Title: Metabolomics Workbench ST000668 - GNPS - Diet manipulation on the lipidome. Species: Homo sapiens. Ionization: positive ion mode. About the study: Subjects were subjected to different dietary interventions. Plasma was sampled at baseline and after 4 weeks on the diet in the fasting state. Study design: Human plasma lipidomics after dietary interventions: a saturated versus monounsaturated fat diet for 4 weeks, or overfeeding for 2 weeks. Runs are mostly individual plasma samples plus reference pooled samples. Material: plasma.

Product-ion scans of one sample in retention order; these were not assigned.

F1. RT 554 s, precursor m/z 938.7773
mz & RelativeIntensity \\
903.7415 & 100 \\
938.7765 & 90 \\
601.5176 & 43 \\
895.7314 & 34 \\
855.7390 & 16 \\
603.5327 & 13 \\
621.4858 & 9 \\
577.5164 & 8 \\
890.7728 & 8 \\
575.5007 & 7 \\
623.5008 & 6 \\
599.5005 & 4 \\

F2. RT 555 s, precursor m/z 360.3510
mz & RelativeIntensity \\
360.3533 & 100 \\
279.0946 & 36 \\
163.0748 & 25 \\
219.0573 & 22 \\
279.2337 & 21 \\
149.0228 & 19 \\
195.0165 & 18 \\
177.0431 & 18 \\
57.0716 & 15 \\
195.0500 & 12 \\
237.0676 & 11 \\
177.0047 & 9 \\
237.0974 & 8 \\
71.0843 & 7 \\
205.0873 & 7 \\
159.0313 & 7 \\
219.0930 & 6 \\
201.0483 & 5 \\
195.9444 & 5 \\
243.2173 & 5 \\
197.1566 & 5 \\
191.0697 & 5 \\
195.0342 & 5 \\
278.2182 & 4 \\
260.1022 & 4 \\
61.0593 & 4 \\
173.0523 & 3 \\
209.0818 & 3 \\

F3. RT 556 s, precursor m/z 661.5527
mz & RelativeIntensity \\
647.5735 & 100 \\
369.3510 & 61 \\
293.2101 & 13 \\
661.5526 & 9 \\
368.3383 & 8 \\
279.2317 & 6 \\

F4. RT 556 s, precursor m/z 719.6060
mz & RelativeIntensity \\
369.3513 & 100 \\
367.3340 & 14 \\
647.5742 & 10 \\
682.6233 & 9 \\

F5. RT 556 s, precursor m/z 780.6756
mz & RelativeIntensity \\
734.6412 & 100 \\
369.3508 & 89 \\
780.6719 & 41 \\
577.5171 & 21 \\
549.4857 & 12 \\
551.4992 & 10 \\
367.3360 & 7 \\
719.6036 & 7 \\
647.5697 & 6 \\
682.6205 & 6 \\
734.5732 & 5 \\
671.5754 & 5 \\
716.6315 & 4 \\

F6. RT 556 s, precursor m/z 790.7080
mz & RelativeIntensity \\
734.6404 & 100 \\
369.3507 & 69 \\
780.6736 & 58 \\
577.5164 & 51 \\
549.4851 & 29 \\
551.4980 & 21 \\
780.5507 & 19 \\
102.1277 & 11 \\
184.0720 & 10 \\
734.5626 & 9 \\
647.5766 & 7 \\
716.6223 & 6 \\
367.3350 & 6 \\
719.5997 & 6 \\
682.6255 & 6 \\
523.4700 & 5 \\
671.5660 & 5 \\

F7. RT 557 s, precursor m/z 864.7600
mz & RelativeIntensity \\
864.7569 & 100 \\
829.7242 & 78 \\
573.4854 & 31 \\
843.7243 & 29 \\
551.5001 & 23 \\
734.6401 & 21 \\
577.5141 & 18 \\
790.6583 & 15 \\
575.4999 & 12 \\
780.6736 & 12 \\
549.4838 & 12 \\
369.3506 & 8 \\
184.0730 & 7 \\
261.2198 & 7 \\
591.4903 & 7 \\
847.7278 & 7 \\
811.7141 & 5 \\
565.4706 & 5 \\
590.4807 & 5 \\
780.5495 & 4 \\
567.4900 & 4 \\
566.4856 & 3 \\
547.4686 & 3 \\

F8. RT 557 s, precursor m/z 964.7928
mz & RelativeIntensity \\
864.7567 & 100 \\
964.7880 & 88 \\
829.7231 & 80 \\
929.7533 & 70 \\
573.4840 & 52 \\
551.4996 & 35 \\
575.4995 & 25 \\
843.7213 & 20 \\
577.5119 & 17 \\
734.6414 & 14 \\
627.5310 & 13 \\
549.4838 & 12 \\
591.4890 & 12 \\
601.5156 & 10 \\
811.7121 & 9 \\
590.4825 & 8 \\
261.2206 & 8 \\
790.6808 & 8 \\
565.4686 & 8 \\
567.4852 & 7 \\
566.4843 & 7 \\
847.7255 & 6 \\
780.6652 & 6 \\
564.4645 & 6 \\
603.5317 & 6 \\
547.4705 & 5 \\
313.2740 & 5 \\
576.5040 & 5 \\

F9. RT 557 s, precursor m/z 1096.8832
mz & RelativeIntensity \\
929.7504 & 100 \\
964.7836 & 96 \\
864.7556 & 58 \\
829.7221 & 49 \\
369.3501 & 48 \\
671.5739 & 27 \\
573.4854 & 25 \\
551.4973 & 21 \\
706.6069 & 16 \\
575.4995 & 15 \\
627.5313 & 15 \\
601.5137 & 12 \\
1096.8833 & 11 \\
843.7265 & 10 \\
577.5161 & 10 \\
603.5311 & 8 \\
623.4998 & 7 \\
647.5029 & 7 \\
625.5109 & 6 \\
734.6385 & 6 \\
591.4880 & 6 \\
811.7046 & 6 \\
673.5176 & 5 \\
780.6647 & 5 \\
391.2829 & 5 \\
367.3341 & 5 \\
549.4883 & 4 \\
590.4839 & 4 \\

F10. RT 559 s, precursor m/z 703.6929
mz & RelativeIntensity \\
369.3504 & 100 \\
671.5729 & 85 \\
703.6931 & 44 \\
184.0726 & 8 \\
303.2297 & 5 \\
367.3342 & 4 \\

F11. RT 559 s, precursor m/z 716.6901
mz & RelativeIntensity \\
703.5424 & 100 \\
703.6939 & 59 \\
671.5726 & 43 \\
369.3506 & 29 \\
716.6901 & 17 \\
59.0624 & 13 \\
184.0724 & 8 \\

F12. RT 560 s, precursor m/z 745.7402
mz & RelativeIntensity \\
703.5480 & 100 \\
703.6934 & 55 \\
671.5734 & 44 \\
716.6891 & 37 \\
716.5828 & 36 \\
369.3505 & 30 \\
745.7397 & 29 \\
88.1132 & 21 \\
184.0720 & 7 \\
687.5510 & 6 \\
59.0630 & 5 \\

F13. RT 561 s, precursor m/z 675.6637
mz & RelativeIntensity \\
640.6250 & 100 \\
360.3517 & 34 \\
675.6637 & 17 \\

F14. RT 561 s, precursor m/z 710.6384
mz & RelativeIntensity \\
710.6364 & 100 \\
369.3508 & 56 \\
437.3609 & 15 \\
696.5894 & 10 \\
551.5009 & 8 \\
577.5156 & 8 \\
640.6255 & 7 \\
411.3459 & 6 \\
692.6306 & 4 \\
647.5719 & 3 \\
367.3341 & 3 \\

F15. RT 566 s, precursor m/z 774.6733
mz & RelativeIntensity \\
774.6704 & 100 \\
370.3536 & 30 \\
709.5479 & 29 \\
687.5654 & 25 \\
369.3504 & 24 \\
709.6246 & 23 \\
88.1131 & 19 \\
674.5930 & 17 \\
368.3375 & 4 \\
367.3343 & 4 \\
341.2070 & 3 \\
184.0729 & 2 \\

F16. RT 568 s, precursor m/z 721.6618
mz & RelativeIntensity \\
369.3509 & 100 \\
673.5864 & 84 \\
59.0634 & 77 \\
367.3346 & 13 \\
305.2453 & 6 \\
719.3110 & 5 \\

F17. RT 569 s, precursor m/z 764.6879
mz & RelativeIntensity \\
764.6840 & 100 \\
721.6190 & 90 \\
102.1289 & 24 \\

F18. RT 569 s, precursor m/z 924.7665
mz & RelativeIntensity \\
764.6847 & 100 \\
924.7629 & 56 \\
721.6182 & 31 \\
764.5986 & 6 \\

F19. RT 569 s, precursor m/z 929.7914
mz & RelativeIntensity \\
929.7836 & 100 \\
924.7628 & 66 \\
764.6843 & 46 \\
721.6175 & 11 \\
894.7569 & 8 \\
59.0626 & 4 \\
907.7681 & 3 \\
592.5341 & 3 \\

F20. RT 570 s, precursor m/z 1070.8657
mz & RelativeIntensity \\
955.8003 & 100 \\
663.5673 & 52 \\
929.7842 & 38 \\
369.3503 & 30 \\
295.2261 & 21 \\
924.7649 & 12 \\
1070.8716 & 11 \\
764.6873 & 6 \\
920.7715 & 5 \\

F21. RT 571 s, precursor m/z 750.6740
mz & RelativeIntensity \\
750.6707 & 100 \\
713.5790 & 25 \\
88.1132 & 20 \\
713.6411 & 14 \\
685.5469 & 9 \\
440.3792 & 8 \\
369.3491 & 7 \\
708.6267 & 6 \\
439.3732 & 5 \\
552.5044 & 5 \\
524.4731 & 2 \\
663.5643 & 2 \\
477.3905 & 2 \\
468.4085 & 2 \\
345.2381 & 2 \\
575.4992 & 2 \\
673.5822 & 2 \\
549.4868 & 1 \\
551.4978 & 1 \\
453.3911 & 1 \\

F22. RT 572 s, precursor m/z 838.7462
mz & RelativeIntensity \\
750.6693 & 100 \\
838.7424 & 67 \\
793.6271 & 47 \\
565.4803 & 38 \\
713.5773 & 17 \\
551.4997 & 16 \\
713.6394 & 8 \\
708.6230 & 4 \\
685.5474 & 4 \\

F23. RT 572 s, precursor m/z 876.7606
mz & RelativeIntensity \\
838.7413 & 100 \\
750.6696 & 90 \\
565.4789 & 87 \\
793.6275 & 41 \\
551.5014 & 29 \\
876.7581 & 22 \\
838.6259 & 14 \\
713.5806 & 14 \\
713.6440 & 9 \\
537.4510 & 5 \\
523.4661 & 5 \\
575.4993 & 4 \\
593.5097 & 4 \\
184.0738 & 4 \\

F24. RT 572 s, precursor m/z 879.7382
mz & RelativeIntensity \\
879.7428 & 100 \\
838.7435 & 68 \\
750.6669 & 42 \\
565.4795 & 35 \\
793.6276 & 20 \\
876.7524 & 19 \\
551.4988 & 14 \\
577.5126 & 12 \\
876.6832 & 11 \\
603.5084 & 6 \\
713.5772 & 6 \\
184.0724 & 5 \\
859.7284 & 4 \\
789.6108 & 4 \\
793.7090 & 3 \\
623.4980 & 3 \\

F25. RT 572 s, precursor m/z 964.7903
mz & RelativeIntensity \\
945.7455 & 100 \\
964.7831 & 27 \\
879.7368 & 13 \\
914.7740 & 11 \\
929.7528 & 8 \\
577.5157 & 6 \\
603.5313 & 5 \\
897.7457 & 5 \\
910.7821 & 4 \\
615.4927 & 4 \\

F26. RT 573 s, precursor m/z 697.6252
mz & RelativeIntensity \\
369.3505 & 100 \\
697.6251 & 13 \\
656.5923 & 12 \\
271.2286 & 6 \\
59.0629 & 6 \\
147.1163 & 5 \\
639.5646 & 4 \\

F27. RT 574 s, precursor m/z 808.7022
mz & RelativeIntensity \\
808.7126 & 100 \\
577.5163 & 89 \\
717.5945 & 47 \\
712.6423 & 34 \\
549.4850 & 21 \\
439.3750 & 18 \\
551.4983 & 15 \\
88.1131 & 11 \\
523.4705 & 10 \\
184.0726 & 6 \\
467.4088 & 5 \\
579.5314 & 4 \\
791.6730 & 4 \\

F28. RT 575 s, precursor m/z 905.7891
mz & RelativeIntensity \\
905.7832 & 100 \\
864.7606 & 67 \\
591.4955 & 42 \\
565.4801 & 28 \\
577.5165 & 24 \\
551.5006 & 11 \\
847.7336 & 7 \\
870.7567 & 4 \\
59.0627 & 3 \\

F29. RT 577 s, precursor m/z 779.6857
mz & RelativeIntensity \\
758.5680 & 100 \\
743.6125 & 41 \\
738.6567 & 32 \\
184.0731 & 31 \\
779.6827 & 23 \\
465.3915 & 10 \\
549.4860 & 6 \\
744.6214 & 4 \\
577.5195 & 4 \\
59.0628 & 4 \\

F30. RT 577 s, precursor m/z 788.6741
mz & RelativeIntensity \\
758.5664 & 100 \\
788.6653 & 95 \\
184.0729 & 44 \\
743.6112 & 36 \\
779.6806 & 25 \\
738.6580 & 24 \\
549.4853 & 12 \\
465.3923 & 8 \\
467.4070 & 6 \\
577.5153 & 6 \\
744.6202 & 6 \\
515.4067 & 5 \\
575.4999 & 5 \\
493.4232 & 4 \\

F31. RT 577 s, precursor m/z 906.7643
mz & RelativeIntensity \\
840.7070 & 100 \\
814.6867 & 37 \\
547.4716 & 11 \\
545.4570 & 11 \\
519.4418 & 9 \\
823.6827 & 9 \\
543.4415 & 8 \\
788.6141 & 7 \\
595.4703 & 6 \\
788.6708 & 6 \\
577.5187 & 4 \\
599.5070 & 4 \\
633.5092 & 4 \\
569.4564 & 4 \\
521.4550 & 4 \\
597.4863 & 4 \\

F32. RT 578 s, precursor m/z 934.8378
mz & RelativeIntensity \\
931.8003 & 100 \\
934.8297 & 59 \\
906.7772 & 42 \\
840.7014 & 28 \\
814.6877 & 9 \\
88.1133 & 4 \\

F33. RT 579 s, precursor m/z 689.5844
mz & RelativeIntensity \\
149.0222 & 100 \\
478.3863 & 90 \\
369.3508 & 56 \\
391.2839 & 42 \\
321.2416 & 28 \\
167.0334 & 26 \\
209.0784 & 14 \\
279.1590 & 13 \\
303.2299 & 10 \\
191.0699 & 7 \\
147.1145 & 7 \\
365.3217 & 5 \\
205.1577 & 5 \\
233.2210 & 4 \\

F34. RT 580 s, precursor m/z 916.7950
mz & RelativeIntensity \\
916.7859 & 100 \\
895.7315 & 50 \\
881.7559 & 26 \\
617.5115 & 23 \\
890.7749 & 14 \\
603.5313 & 11 \\
577.5165 & 10 \\
899.7617 & 10 \\
601.5155 & 7 \\
579.5305 & 7 \\
619.5280 & 6 \\
591.4952 & 5 \\
578.5199 & 4 \\
597.4838 & 4 \\
615.4966 & 3 \\
599.5010 & 3 \\
604.5344 & 3 \\
873.7471 & 2 \\
860.7667 & 2 \\

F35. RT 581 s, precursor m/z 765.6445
mz & RelativeIntensity \\
492.4111 & 100 \\
726.6571 & 87 \\
578.5198 & 78 \\
576.5035 & 62 \\
453.3917 & 59 \\
491.4072 & 51 \\
468.4096 & 37 \\
466.3944 & 35 \\
550.4888 & 33 \\
551.4995 & 32 \\
467.4074 & 28 \\
577.5152 & 24 \\
465.3915 & 23 \\
494.4258 & 21 \\
575.5008 & 16 \\
549.4846 & 13 \\
520.4423 & 13 \\
493.4225 & 12 \\
369.3509 & 11 \\
548.4714 & 9 \\
522.4559 & 9 \\
537.4835 & 8 \\
383.3302 & 7 \\
523.4688 & 7 \\
524.4730 & 7 \\
748.6492 & 6 \\
519.4372 & 5 \\
604.5400 & 5 \\

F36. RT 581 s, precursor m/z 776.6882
mz & RelativeIntensity \\
765.6757 & 100 \\
492.4102 & 27 \\
578.5176 & 24 \\
576.5049 & 14 \\
491.4084 & 14 \\
468.4099 & 11 \\
726.6579 & 11 \\
550.4877 & 10 \\
466.3932 & 9 \\
577.5167 & 8 \\
467.4065 & 7 \\
465.3923 & 7 \\
575.5020 & 7 \\
494.4272 & 6 \\
453.3926 & 5 \\
520.4453 & 5 \\

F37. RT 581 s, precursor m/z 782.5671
mz & RelativeIntensity \\
765.6731 & 100 \\
782.5626 & 100 \\
184.0720 & 25 \\
776.6782 & 25 \\
578.5217 & 21 \\
492.4096 & 19 \\
576.5049 & 16 \\
491.4070 & 12 \\
577.5151 & 9 \\
726.6581 & 9 \\
575.4982 & 8 \\
550.4897 & 8 \\
468.4123 & 8 \\
466.3927 & 7 \\
467.4036 & 6 \\
551.4988 & 6 \\
465.3870 & 5 \\
494.4234 & 4 \\
453.3928 & 4 \\

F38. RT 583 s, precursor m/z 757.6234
mz & RelativeIntensity \\
752.6738 & 100 \\
479.4069 & 44 \\
757.6296 & 30 \\
577.5173 & 27 \\
453.3939 & 22 \\
563.4985 & 8 \\
493.4226 & 6 \\
481.4258 & 5 \\
549.4868 & 5 \\
507.4396 & 4 \\
551.5000 & 4 \\

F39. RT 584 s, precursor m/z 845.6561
mz & RelativeIntensity \\
821.6591 & 100 \\
845.6622 & 92 \\
831.7117 & 56 \\
758.5667 & 12 \\
752.6716 & 9 \\
757.6281 & 5 \\
184.0729 & 4 \\

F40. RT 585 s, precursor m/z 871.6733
mz & RelativeIntensity \\
871.6832 & 100 \\
857.7259 & 30 \\
845.6611 & 13 \\
845.7315 & 7 \\
821.6560 & 5 \\
831.7136 & 2 \\

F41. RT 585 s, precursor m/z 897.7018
mz & RelativeIntensity \\
892.7819 & 100 \\
619.5266 & 56 \\
577.5154 & 36 \\
593.5100 & 32 \\
597.4855 & 13 \\
875.7200 & 11 \\
595.4697 & 8 \\
573.4847 & 7 \\
591.4942 & 5 \\
571.4684 & 5 \\

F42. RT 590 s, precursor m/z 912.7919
mz & RelativeIntensity \\
847.6741 & 100 \\
883.7440 & 51 \\
601.5162 & 44 \\
854.7175 & 22 \\
842.7142 & 13 \\
895.7335 & 12 \\
88.1133 & 10 \\
603.5330 & 10 \\
575.4988 & 4 \\

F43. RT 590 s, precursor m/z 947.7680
mz & RelativeIntensity \\
933.8142 & 100 \\
947.7640 & 91 \\
912.7762 & 50 \\
847.6724 & 15 \\
601.5159 & 15 \\
883.7407 & 9 \\
895.7346 & 4 \\

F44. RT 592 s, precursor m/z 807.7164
mz & RelativeIntensity \\
519.4392 & 100 \\
521.4546 & 100 \\
547.4701 & 81 \\
575.5006 & 73 \\
493.4239 & 66 \\
495.4389 & 62 \\
549.4865 & 55 \\
807.7144 & 41 \\
792.7048 & 39 \\
603.5326 & 18 \\
577.5165 & 11 \\
59.0628 & 9 \\

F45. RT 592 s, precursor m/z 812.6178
mz & RelativeIntensity \\
807.7131 & 100 \\
812.6110 & 99 \\
519.4386 & 76 \\
521.4552 & 75 \\
547.4714 & 65 \\
575.4984 & 59 \\
493.4230 & 55 \\
549.4848 & 47 \\
495.4388 & 47 \\
792.7043 & 44 \\
184.0730 & 28 \\
603.5337 & 17 \\
577.5145 & 11 \\
807.5632 & 10 \\

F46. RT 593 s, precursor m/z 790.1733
mz & RelativeIntensity \\
766.6887 & 100 \\
493.4232 & 95 \\
577.5159 & 52 \\
467.4079 & 42 \\
521.4542 & 33 \\
549.4863 & 28 \\
495.4388 & 27 \\
551.5009 & 20 \\
523.4692 & 18 \\
465.3912 & 4 \\

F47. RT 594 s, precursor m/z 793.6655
mz & RelativeIntensity \\
520.4426 & 100 \\
576.5051 & 82 \\
496.4424 & 69 \\
548.4739 & 58 \\
522.4578 & 57 \\
519.4393 & 50 \\
495.4391 & 46 \\
494.4269 & 38 \\
493.4230 & 34 \\
521.4541 & 33 \\
550.4893 & 32 \\
575.5011 & 27 \\
547.4692 & 24 \\
578.5199 & 20 \\
766.6879 & 18 \\
549.4848 & 17 \\
604.5347 & 14 \\
577.5163 & 13 \\
776.6790 & 8 \\
790.6861 & 7 \\
791.1622 & 5 \\
603.5303 & 4 \\
551.5004 & 4 \\
467.4067 & 4 \\

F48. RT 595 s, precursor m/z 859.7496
mz & RelativeIntensity \\
859.7449 & 100 \\
823.6735 & 93 \\
850.6937 & 62 \\
833.7293 & 35 \\
59.0628 & 18 \\
850.7740 & 12 \\

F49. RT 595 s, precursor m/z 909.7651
mz & RelativeIntensity \\
899.7059 & 100 \\
909.7629 & 26 \\
894.7494 & 21 \\
599.4995 & 8 \\
597.4835 & 7 \\
877.7240 & 5 \\

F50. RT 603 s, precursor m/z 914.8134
mz & RelativeIntensity \\
914.8072 & 100 \\
885.7592 & 37 \\
603.5315 & 20 \\
88.1138 & 17 \\
573.4850 & 4 \\
897.7480 & 3 \\
599.5002 & 3 \\
575.5020 & 3 \\
597.4863 & 2 \\
577.5161 & 2 \\
601.5159 & 2 \\

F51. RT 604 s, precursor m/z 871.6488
mz & RelativeIntensity \\
854.7260 & 100 \\
576.5029 & 98 \\
574.4877 & 90 \\
598.4880 & 88 \\
575.5001 & 65 \\
573.4854 & 55 \\
597.4854 & 47 \\
600.5035 & 42 \\
572.4734 & 22 \\
599.5012 & 19 \\
836.7166 & 14 \\
571.4694 & 11 \\
261.2209 & 9 \\
550.4890 & 7 \\
868.9578 & 7 \\
806.7184 & 7 \\
549.4850 & 6 \\
602.5189 & 5 \\
578.5189 & 5 \\
313.2730 & 4 \\
